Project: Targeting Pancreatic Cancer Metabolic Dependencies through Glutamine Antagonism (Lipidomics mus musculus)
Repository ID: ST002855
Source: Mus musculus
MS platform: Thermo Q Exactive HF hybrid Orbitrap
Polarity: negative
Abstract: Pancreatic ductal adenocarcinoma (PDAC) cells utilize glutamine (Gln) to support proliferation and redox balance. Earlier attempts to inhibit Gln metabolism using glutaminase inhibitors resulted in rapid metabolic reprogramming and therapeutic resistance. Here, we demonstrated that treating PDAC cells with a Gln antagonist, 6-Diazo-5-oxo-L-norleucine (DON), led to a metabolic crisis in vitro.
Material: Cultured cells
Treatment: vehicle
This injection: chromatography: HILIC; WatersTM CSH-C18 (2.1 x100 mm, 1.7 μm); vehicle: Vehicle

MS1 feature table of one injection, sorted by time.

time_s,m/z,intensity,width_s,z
518,968.514,2.2e4,9,1
518,1033.527,1.8e4,8,1
518,855.541,1.3e4,8,1
518,1003.485,1.2e4,9,1
518,1129.544,1.2e4,8,1
518,1115.529,1.1e4,9,1
518,981.504,1.0e4,6,1
518,943.493,9.5e3,8,1
518,1023.498,9.3e3,9,1
518,1050.518,7.6e3,9,1
519,786.530,4.0e4,10,1
519,780.481,1.8e4,12,1
519,862.484,6.5e3,13,1
522,845.520,7.1e3,8,1
522,502.969,6.3e3,135,-
524,808.515,6.0e4,13,1
524,830.497,9.7e3,13,1
525,804.502,5.5e4,8,1
525,818.517,4.8e4,8,1
525,712.470,2.5e4,8,1
525,739.489,2.4e4,8,1
525,886.505,2.3e4,8,1
525,801.491,1.7e4,10,1
525,662.477,1.6e4,8,1
525,794.473,1.5e4,8,1
525,774.460,1.3e4,8,1
525,900.521,1.3e4,8,1
525,872.489,1.2e4,8,1
525,821.493,9.3e3,8,1
525,790.486,8.5e3,8,1
525,954.494,7.0e3,8,1
525,878.447,6.3e3,9,1
528,836.529,7.0e3,16,-
529,807.504,1.4e4,8,-
533,862.562,3.5e4,9,1
533,553.875,2.4e4,8,-
535,769.504,3.7e4,7,1
535,909.511,6.3e3,14,1
536,844.545,1.4e4,4,-
536,720.519,8.8e3,9,1
